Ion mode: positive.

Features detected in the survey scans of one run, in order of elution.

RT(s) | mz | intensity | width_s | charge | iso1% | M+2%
410 | 1461.768 | 1.0e1 | 5 | - | - | -
410 | 114.973 | 1.5e1 | 5 | - | - | -
411 | 130.008 | 8.1e0 | 3 | - | - | -
412 | 112.961 | 2.0e1 | 6 | - | - | -
412 | 110.019 | 3.2e1 | 12 | - | - | -
412 | 102.015 | 1.3e1 | 3 | - | - | -
412 | 111.519 | 1.0e1 | 4 | - | - | -
414 | 111.984 | 2.6e1 | 24 | - | - | -
415 | 139.993 | 2.0e1 | 5 | - | - | -
415 | 184.971 | 8.1e0 | 5 | - | - | -
417 | 143.963 | 1.5e1 | 7 | - | - | -
417 | 102.093 | 1.5e1 | 3 | - | - | -
418 | 112.965 | 1.5e1 | 4 | - | - | -
419 | 130.012 | 8.1e0 | 6 | - | - | -
419 | 616.297 | 1.2e1 | 4 | - | - | -
420 | 557.180 | 2.2e1 | 2 | - | - | -
420 | 111.519 | 1.1e1 | 5 | - | - | -
420 | 130.020 | 9.1e0 | 5 | - | - | -
420 | 169.978 | 1.6e1 | 12 | - | - | -
420 | 159.969 | 1.6e1 | 6 | - | - | -
421 | 497.148 | 3.0e1 | 5 | - | - | -
421 | 100.511 | 2.1e1 | 30 | - | - | -
421 | 102.091 | 1.6e1 | 5 | - | - | -
421 | 186.962 | 4.5e1 | 7 | - | - | -
422 | 171.998 | 1.3e1 | 9 | - | - | -
422 | 139.988 | 1.9e1 | 6 | - | - | -
423 | 117.939 | 1.0e1 | 6 | - | - | -
424 | 102.018 | 8.1e0 | 4 | - | - | -
425 | 110.022 | 2.5e1 | 9 | - | - | -
425 | 102.097 | 2.2e1 | 3 | - | - | -
426 | 114.970 | 1.3e1 | 11 | - | - | -
426 | 449.286 | 1.0e1 | 3 | - | - | -
427 | 159.969 | 1.6e1 | 3 | - | - | -
427 | 117.966 | 9.0e0 | 5 | - | - | -
428 | 559.279 | 1.3e1 | 3 | - | - | -
428 | 184.986 | 1.2e1 | 7 | - | - | -
429 | 301.079 | 1.3e1 | 3 | - | - | -
429 | 267.074 | 3.5e1 | 5 | 1 | 20 | -
429 | 257.198 | 3.3e1 | 3 | - | - | -
430 | 149.136 | 5.7e1 | 4 | - | - | -
430 | 385.161 | 5.5e1 | 4 | - | - | -
430 | 135.119 | 1.8e1 | 2 | - | - | -
430 | 107.087 | 1.4e1 | 2 | - | - | -
430 | 266.066 | 5.9e1 | 5 | - | - | -
430 | 159.118 | 2.7e1 | 4 | - | - | -
430 | 177.129 | 2.1e1 | 3 | - | - | -
430 | 112.960 | 1.6e1 | 4 | - | - | -
431 | 141.964 | 6.5e1 | 10 | - | - | -
432 | 117.965 | 9.2e0 | 3 | - | - | -
432 | 498.150 | 9.1e0 | 5 | - | - | -
432 | 139.997 | 9.1e0 | 3 | - | - | -
434 | 467.285 | 1.4e1 | 4 | - | - | -
435 | 171.996 | 2.3e1 | 5 | - | - | -
435 | 159.965 | 1.6e1 | 6 | - | - | -
437 | 258.895 | 1.0e1 | 6 | - | - | -
437 | 154.998 | 2.4e1 | 8 | - | - | -
438 | 145.937 | 1.7e1 | 5 | - | - | -
438 | 102.095 | 1.6e1 | 12 | - | - | -
438 | 201.011 | 1.4e1 | 6 | - | - | -
439 | 169.975 | 1.5e1 | 4 | - | - | -
439 | 186.963 | 5.0e1 | 9 | - | - | -
440 | 156.967 | 1.6e1 | 4 | - | - | -
440 | 467.285 | 1.8e1 | 3 | - | - | -
440 | 112.960 | 1.8e1 | 22 | - | - | -
440 | 145.940 | 1.3e1 | 2 | - | - | -
441 | 111.522 | 1.4e1 | 8 | - | - | -
441 | 158.009 | 1.9e1 | 7 | - | - | -
442 | 111.526 | 8.1e0 | 7 | - | - | -
442 | 154.998 | 2.5e1 | 12 | - | - | -
442 | 113.021 | 1.2e1 | 9 | - | - | -
443 | 100.011 | 8.8e0 | 6 | - | - | -
443 | 159.971 | 1.7e1 | 4 | - | - | -
444 | 102.019 | 8.2e0 | 4 | - | - | -
445 | 186.960 | 4.8e1 | 12 | - | - | -
445 | 111.987 | 2.8e1 | 6 | - | - | -
445 | 143.968 | 1.2e1 | 4 | - | - | -
446 | 114.970 | 1.6e1 | 3 | - | - | -
446 | 303.899 | 1.2e1 | 2 | - | - | -
447 | 201.013 | 1.2e1 | 8 | - | - | -
447 | 111.990 | 2.1e1 | 4 | - | - | -
447 | 159.968 | 1.6e1 | 10 | - | - | -
449 | 169.980 | 1.9e1 | 8 | - | - | -
450 | 115.969 | 2.4e1 | 8 | - | - | -
450 | 159.975 | 1.2e1 | 5 | - | - | -
450 | 145.928 | 9.1e0 | 4 | - | - | -
450 | 313.286 | 8.1e0 | 5 | - | - | -
452 | 211.136 | 1.8e1 | 5 | - | - | -
452 | 285.070 | 2.7e1 | 4 | - | - | -
452 | 158.004 | 2.0e1 | 5 | - | - | -
452 | 100.510 | 1.8e1 | 9 | - | - | -
452 | 111.986 | 1.8e1 | 3 | - | - | -
453 | 128.955 | 6.4e1 | 34 | - | - | -
453 | 114.971 | 1.5e1 | 4 | - | - | -
454 | 467.283 | 2.0e1 | 8 | - | - | -
454 | 449.275 | 2.0e1 | 4 | - | - | -
454 | 115.964 | 1.6e1 | 4 | - | - | -
454 | 241.890 | 1.4e1 | 6 | - | - | -
455 | 143.962 | 1.0e1 | 6 | - | - | -
455 | 387.181 | 5.5e1 | 4 | - | - | -
455 | 151.118 | 1.0e1 | 5 | - | - | -
456 | 376.313 | 4.5e1 | 3 | - | - | -
456 | 267.073 | 3.2e1 | 4 | - | - | -
456 | 159.122 | 3.2e1 | 3 | - | - | -
456 | 135.123 | 2.5e1 | 3 | - | - | -
456 | 507.385 | 2.5e1 | 3 | - | - | -
456 | 167.149 | 2.1e1 | 2 | - | - | -
456 | 102.092 | 2.0e1 | 23 | - | - | -
456 | 133.107 | 1.7e1 | 5 | - | - | -
456 | 309.107 | 9.1e0 | 3 | - | - | -
456 | 354.248 | 3.7e1 | 4 | - | - | -
457 | 184.986 | 1.3e1 | 2 | - | - | -
457 | 386.177 | 1.3e1 | 4 | - | - | -
457 | 100.512 | 1.6e1 | 9 | - | - | -
458 | 171.994 | 1.6e1 | 5 | - | - | -
459 | 186.964 | 4.2e1 | 5 | - | - | -
459 | 169.985 | 1.8e1 | 5 | - | - | -
459 | 139.985 | 2.4e1 | 5 | - | - | -
459 | 241.887 | 1.5e1 | 3 | - | - | -
460 | 156.976 | 2.0e1 | 3 | - | - | -
460 | 600.309 | 1.0e1 | 5 | - | - | -
461 | 467.283 | 2.4e1 | 8 | - | - | -
461 | 536.173 | 1.9e1 | 3 | - | - | -
461 | 107.086 | 1.4e1 | 5 | - | - | -
461 | 127.086 | 8.1e0 | 5 | - | - | -
462 | 119.088 | 5.6e1 | 5 | - | - | -
462 | 453.287 | 3.6e1 | 4 | - | - | -
462 | 272.098 | 2.6e1 | 4 | - | - | -
462 | 751.331 | 1.6e1 | 3 | - | - | -
462 | 598.325 | 9.2e0 | 4 | - | - | -
462 | 273.087 | 4.6e1 | 2 | - | - | -
462 | 133.103 | 4.3e1 | 5 | - | - | -
462 | 137.136 | 3.9e1 | 3 | - | - | -
462 | 135.117 | 3.3e1 | 2 | - | - | -
462 | 121.105 | 2.9e1 | 5 | - | - | -
462 | 123.083 | 2.5e1 | 3 | - | - | -
462 | 239.077 | 2.3e1 | 4 | - | - | -
462 | 141.091 | 1.3e1 | 3 | - | - | -
462 | 137.980 | 8.1e0 | 5 | - | - | -
463 | 280.104 | 2.3e1 | 4 | - | - | -
463 | 145.936 | 1.3e1 | 5 | - | - | -
464 | 111.524 | 1.5e1 | 3 | - | - | -
465 | 450.271 | 9.1e0 | 5 | - | - | -
465 | 117.939 | 8.6e0 | 7 | - | - | -
466 | 184.994 | 1.2e1 | 5 | - | - | -
466 | 171.995 | 1.7e1 | 6 | - | - | -
467 | 115.965 | 1.7e1 | 6 | - | - | -
468 | 111.986 | 2.9e1 | 13 | - | - | -
468 | 113.013 | 8.1e0 | 3 | - | - | -
469 | 467.285 | 2.4e1 | 6 | - | - | -
470 | 102.095 | 1.3e1 | 8 | - | - | -
470 | 111.522 | 1.0e1 | 10 | - | - | -
471 | 139.992 | 2.3e1 | 4 | - | - | -
471 | 241.889 | 2.2e1 | 3 | - | - | -
471 | 102.014 | 1.0e1 | 6 | - | - | -
472 | 169.980 | 2.0e1 | 10 | - | - | -
472 | 185.984 | 1.1e1 | 4 | - | - | -
472 | 184.979 | 1.0e1 | 5 | - | - | -
473 | 154.992 | 2.9e1 | 8 | - | - | -
473 | 159.968 | 1.5e1 | 5 | - | - | -
473 | 201.021 | 1.1e1 | 4 | - | - | -
474 | 186.962 | 4.9e1 | 13 | - | - | -
474 | 156.980 | 1.5e1 | 3 | - | - | -
475 | 682.292 | 2.4e1 | 3 | - | - | -
475 | 158.008 | 2.0e1 | 5 | - | - | -
475 | 617.244 | 1.0e1 | 5 | - | - | -
475 | 130.007 | 8.1e0 | 6 | - | - | -
476 | 257.232 | 6.1e1 | 3 | - | - | -
476 | 139.989 | 2.7e1 | 7 | - | - | -
476 | 145.932 | 1.6e1 | 2 | - | - | -
476 | 143.964 | 1.2e1 | 4 | - | - | -
477 | 568.333 | 4.9e1 | 4 | - | - | -
477 | 283.255 | 3.1e1 | 5 | - | - | -
477 | 607.320 | 2.9e1 | 6 | - | - | -
477 | 531.309 | 5.8e1 | 3 | - | - | -
478 | 547.307 | 4.5e1 | 3 | - | - | -
478 | 485.299 | 3.4e1 | 6 | - | - | -
478 | 182.987 | 2.3e1 | 13 | - | - | -
478 | 169.985 | 1.7e1 | 7 | - | - | -
478 | 112.961 | 1.7e1 | 8 | - | - | -
478 | 605.318 | 1.0e1 | 3 | - | - | -
478 | 153.983 | 9.5e0 | 5 | - | - | -
478 | 112.521 | 9.1e0 | 6 | - | - | -
479 | 111.982 | 2.6e1 | 8 | - | - | -
479 | 115.965 | 1.8e1 | 10 | - | - | -
479 | 145.930 | 1.4e1 | 7 | - | - | -
480 | 171.992 | 1.6e1 | 4 | - | - | -
480 | 102.016 | 8.5e0 | 7 | - | - | -
480 | 201.019 | 1.1e1 | 5 | - | - | -
481 | 143.959 | 1.6e1 | 3 | - | - | -
481 | 149.959 | 9.1e0 | 4 | - | - | -
481 | 158.003 | 1.9e1 | 3 | - | - | -
481 | 102.094 | 1.6e1 | 15 | - | - | -
482 | 171.998 | 1.7e1 | 6 | - | - | -
484 | 139.987 | 1.7e1 | 5 | - | - | -
484 | 111.523 | 1.5e1 | 9 | - | - | -
485 | 114.973 | 1.3e1 | 3 | - | - | -
486 | 182.983 | 1.5e1 | 3 | - | - | -
487 | 186.962 | 5.4e1 | 12 | - | - | -
487 | 156.981 | 1.5e1 | 5 | - | - | -
489 | 149.956 | 8.1e0 | 6 | - | - | -
489 | 114.972 | 1.8e1 | 11 | - | - | -
489 | 159.968 | 1.8e1 | 9 | - | - | -
489 | 112.960 | 1.6e1 | 6 | - | - | -
489 | 102.089 | 1.2e1 | 7 | - | - | -
490 | 126.967 | 9.1e0 | 5 | - | - | -
490 | 113.020 | 9.9e0 | 6 | - | - | -
491 | 145.932 | 1.3e1 | 5 | - | - | -
491 | 130.016 | 9.1e0 | 4 | - | - | -
492 | 111.990 | 2.9e1 | 6 | - | - | -
492 | 169.977 | 1.6e1 | 4 | - | - | -
492 | 156.974 | 1.4e1 | 5 | - | - | -
492 | 100.013 | 1.1e1 | 4 | - | - | -
493 | 241.887 | 1.2e1 | 4 | - | - | -
493 | 115.969 | 2.8e1 | 26 | - | - | -
494 | 186.964 | 5.7e1 | 12 | - | - | -
494 | 158.007 | 1.8e1 | 6 | - | - | -
495 | 154.993 | 2.5e1 | 6 | - | - | -
495 | 243.891 | 8.1e0 | 5 | - | - | -
495 | 449.277 | 8.1e0 | 6 | - | - | -
495 | 182.981 | 2.5e1 | 5 | - | - | -
495 | 159.974 | 2.2e1 | 5 | - | - | -
497 | 156.967 | 1.1e1 | 5 | - | - | -
498 | 186.960 | 4.5e1 | 5 | - | - | -
498 | 228.202 | 3.8e1 | 4 | - | - | -
498 | 143.962 | 2.0e1 | 11 | - | - | -
498 | 112.519 | 1.0e1 | 7 | - | - | -
499 | 114.968 | 1.4e1 | 4 | - | - | -
499 | 184.991 | 1.7e1 | 4 | - | - | -
500 | 117.937 | 9.0e0 | 7 | - | - | -
500 | 182.986 | 2.0e1 | 10 | - | - | -
500 | 117.965 | 1.4e1 | 6 | - | - | -
500 | 159.964 | 1.1e1 | 3 | - | - | -
501 | 145.938 | 1.7e1 | 12 | - | - | -
502 | 114.975 | 1.0e1 | 5 | - | - | -
502 | 137.993 | 8.1e0 | 9 | - | - | -
502 | 112.522 | 1.2e1 | 4 | - | - | -
502 | 185.991 | 1.2e1 | 5 | - | - | -
503 | 154.998 | 3.2e1 | 15 | - | - | -
503 | 142.964 | 8.2e0 | 5 | - | - | -
504 | 112.961 | 1.8e1 | 6 | - | - | -
504 | 171.997 | 1.8e1 | 8 | - | - | -
505 | 303.886 | 9.1e0 | 5 | - | - | -
506 | 112.518 | 1.0e1 | 3 | - | - | -
506 | 184.987 | 1.4e1 | 3 | - | - | -
507 | 130.010 | 9.1e0 | 5 | - | - | -
508 | 102.092 | 1.3e1 | 4 | - | - | -
508 | 115.972 | 2.0e1 | 5 | - | - | -
510 | 111.987 | 2.4e1 | 4 | - | - | -
510 | 258.893 | 1.3e1 | 6 | - | - | -
510 | 417.240 | 8.1e0 | 4 | - | - | -
511 | 143.964 | 1.7e1 | 9 | - | - | -
511 | 449.265 | 9.9e0 | 4 | - | - | -
512 | 110.021 | 3.5e1 | 27 | - | - | -
512 | 114.974 | 1.3e1 | 4 | - | - | -
512 | 467.272 | 1.2e1 | 6 | - | - | -
514 | 153.993 | 9.6e0 | 5 | - | - | -
514 | 113.016 | 9.0e0 | 5 | - | - | -
515 | 503.238 | 1.2e1 | 5 | - | - | -
515 | 159.972 | 1.6e1 | 4 | - | - | -
515 | 467.284 | 1.4e1 | 4 | - | - | -
517 | 182.982 | 1.8e1 | 6 | - | - | -
517 | 145.933 | 1.5e1 | 5 | - | - | -
517 | 201.013 | 1.3e1 | 7 | - | - | -
517 | 184.988 | 2.0e1 | 3 | - | - | -
517 | 158.007 | 1.5e1 | 4 | - | - | -
517 | 449.273 | 8.5e0 | 4 | - | - | -
517 | 101.014 | 8.1e0 | 4 | - | - | -
518 | 241.886 | 2.2e1 | 7 | - | - | -
519 | 115.969 | 2.8e1 | 8 | - | - | -
519 | 143.963 | 1.7e1 | 6 | - | - | -
519 | 112.963 | 1.4e1 | 6 | - | - | -
519 | 303.903 | 1.2e1 | 4 | - | - | -
519 | 114.973 | 1.1e1 | 9 | - | - | -
520 | 100.510 | 3.4e1 | 10 | 1 | 6 | -
520 | 145.929 | 1.4e1 | 5 | - | - | -
521 | 158.007 | 2.0e1 | 7 | - | - | -
521 | 130.010 | 1.0e1 | 5 | - | - | -
522 | 159.969 | 1.6e1 | 4 | - | - | -
522 | 113.017 | 1.2e1 | 5 | - | - | -
522 | 111.522 | 2.1e1 | 38 | - | - | -
522 | 169.978 | 1.3e1 | 5 | - | - | -
523 | 241.889 | 1.7e1 | 4 | - | - | -
523 | 117.964 | 1.4e1 | 6 | - | - | -
524 | 155.001 | 2.3e1 | 3 | - | - | -
524 | 139.991 | 2.1e1 | 3 | - | - | -
525 | 449.297 | 8.1e0 | 6 | - | - | -
526 | 112.521 | 1.2e1 | 15 | - | - | -
526 | 154.995 | 3.2e1 | 5 | - | - | -
526 | 111.984 | 2.0e1 | 10 | - | - | -
527 | 143.962 | 1.9e1 | 9 | - | - | -
527 | 159.972 | 1.7e1 | 4 | - | - | -
527 | 201.013 | 1.6e1 | 2 | - | - | -
528 | 182.990 | 1.9e1 | 4 | - | - | -
528 | 303.881 | 9.1e0 | 4 | - | - | -
529 | 186.962 | 5.8e1 | 17 | - | - | -
529 | 142.966 | 9.2e0 | 3 | - | - | -
529 | 313.281 | 8.1e0 | 9 | - | - | -
529 | 241.891 | 1.9e1 | 4 | - | - | -
530 | 115.968 | 2.0e1 | 7 | - | - | -
531 | 114.978 | 1.6e1 | 8 | - | - | -
531 | 449.281 | 1.2e1 | 3 | - | - | -
532 | 186.960 | 4.9e1 | 3 | - | - | -
532 | 154.992 | 2.3e1 | 4 | - | - | -
532 | 171.996 | 1.5e1 | 6 | - | - | -
532 | 112.522 | 1.3e1 | 3 | - | - | -
534 | 467.287 | 1.5e1 | 5 | - | - | -
534 | 130.009 | 1.2e1 | 8 | - | - | -
534 | 199.994 | 8.1e0 | 4 | - | - | -
534 | 171.994 | 1.4e1 | 5 | - | - | -
536 | 169.984 | 2.1e1 | 6 | - | - | -
536 | 184.991 | 1.4e1 | 5 | - | - | -
536 | 117.937 | 8.1e0 | 7 | - | - | -
537 | 186.961 | 4.6e1 | 3 | - | - | -
538 | 117.963 | 1.4e1 | 5 | - | - | -
538 | 241.892 | 1.7e1 | 5 | - | - | -
539 | 128.953 | 5.4e1 | 4 | - | - | -
539 | 142.968 | 9.7e0 | 8 | - | - | -
540 | 186.963 | 5.0e1 | 6 | - | - | -
540 | 243.888 | 9.1e0 | 3 | - | - | -
540 | 139.993 | 2.7e1 | 10 | - | - | -
540 | 143.965 | 1.5e1 | 6 | - | - | -
540 | 112.518 | 1.1e1 | 4 | - | - | -
541 | 171.998 | 1.7e1 | 8 | - | - | -
541 | 236.948 | 1.0e1 | 6 | - | - | -
541 | 144.988 | 1.0e1 | 11 | - | - | -
541 | 100.011 | 1.0e1 | 5 | - | - | -
542 | 112.960 | 1.7e1 | 14 | - | - | -
543 | 153.987 | 9.1e0 | 5 | - | - | -
543 | 199.988 | 8.1e0 | 5 | - | - | -
543 | 145.936 | 1.4e1 | 4 | - | - | -
544 | 128.956 | 5.7e1 | 59 | - | - | -
544 | 114.969 | 1.2e1 | 2 | - | - | -
544 | 149.030 | 1.1e1 | 3 | - | - | -
545 | 201.010 | 1.3e1 | 5 | - | - | -
546 | 425.154 | 3.7e1 | 4 | - | - | -
546 | 119.050 | 1.3e1 | 4 | - | - | -
546 | 796.355 | 1.5e1 | 3 | - | - | -
546 | 145.933 | 1.4e1 | 4 | - | - | -
547 | 790.395 | 6.1e1 | 5 | 1 | 58 | -
547 | 281.110 | 3.9e1 | 4 | - | - | -
547 | 487.113 | 3.0e1 | 4 | - | - | -
547 | 489.257 | 2.2e1 | 4 | - | - | -
547 | 491.110 | 1.3e1 | 5 | - | - | -
547 | 426.157 | 1.1e1 | 5 | - | - | -
547 | 222.054 | 1.0e1 | 3 | - | - | -
547 | 129.054 | 8.1e0 | 3 | - | - | -
548 | 486.113 | 5.2e1 | 5 | - | - | -
548 | 489.121 | 3.1e1 | 3 | - | - | -
548 | 366.050 | 2.4e1 | 7 | - | - | -
548 | 147.067 | 2.0e1 | 4 | - | - | -
548 | 488.282 | 2.3e1 | 4 | - | - | -
549 | 117.963 | 1.4e1 | 7 | - | - | -
551 | 111.520 | 1.9e1 | 10 | - | - | -
552 | 169.978 | 1.6e1 | 5 | - | - | -
552 | 102.098 | 1.2e1 | 6 | - | - | -
553 | 139.994 | 2.5e1 | 3 | - | - | -
553 | 159.969 | 1.5e1 | 9 | - | - | -
553 | 158.005 | 1.1e1 | 4 | - | - | -
554 | 113.017 | 1.2e1 | 15 | - | - | -
554 | 236.942 | 8.1e0 | 2 | - | - | -
554 | 143.964 | 1.6e1 | 4 | - | - | -
555 | 277.191 | 1.1e1 | 3 | - | - | -
556 | 186.962 | 5.1e1 | 9 | - | - | -
556 | 184.988 | 2.4e1 | 11 | - | - | -
556 | 313.277 | 1.0e1 | 3 | - | - | -
557 | 155.001 | 2.2e1 | 9 | - | - | -
558 | 449.273 | 1.3e1 | 6 | - | - | -
558 | 114.974 | 1.3e1 | 11 | - | - | -
559 | 147.971 | 8.1e0 | 3 | - | - | -
559 | 144.984 | 9.1e0 | 7 | - | - | -
560 | 156.968 | 1.2e1 | 8 | - | - | -
561 | 186.962 | 5.4e1 | 13 | - | - | -
561 | 143.958 | 2.4e1 | 6 | - | - | -
561 | 102.094 | 1.5e1 | 17 | - | - | -
561 | 112.519 | 1.5e1 | 12 | - | - | -
561 | 117.961 | 8.1e0 | 6 | - | - | -
562 | 117.968 | 1.1e1 | 9 | - | - | -
562 | 112.962 | 1.6e1 | 7 | - | - | -
563 | 241.895 | 2.9e1 | 6 | - | - | -
563 | 169.978 | 1.4e1 | 3 | - | - | -
563 | 417.247 | 8.1e0 | 6 | - | - | -
564 | 115.969 | 2.4e1 | 14 | - | - | -
565 | 186.965 | 4.8e1 | 3 | - | - | -
565 | 145.934 | 1.0e1 | 4 | - | - | -
565 | 100.510 | 3.2e1 | 19 | - | - | -
566 | 258.897 | 1.3e1 | 3 | - | - | -
567 | 141.000 | 1.2e1 | 8 | - | - | -
567 | 159.965 | 1.6e1 | 4 | - | - | -
567 | 112.522 | 1.4e1 | 4 | - | - | -
567 | 117.937 | 9.9e0 | 6 | - | - | -
568 | 139.026 | 1.2e1 | 2 | - | - | -
568 | 243.888 | 8.1e0 | 4 | - | - | -
570 | 113.019 | 1.4e1 | 3 | - | - | -
571 | 113.015 | 1.1e1 | 10 | - | - | -
571 | 140.963 | 1.0e1 | 5 | - | - | -
571 | 111.986 | 2.4e1 | 6 | - | - | -
571 | 144.988 | 9.1e0 | 3 | - | - | -
571 | 130.009 | 8.1e0 | 4 | - | - | -
573 | 143.967 | 1.8e1 | 5 | - | - | -
574 | 154.993 | 2.6e1 | 6 | - | - | -
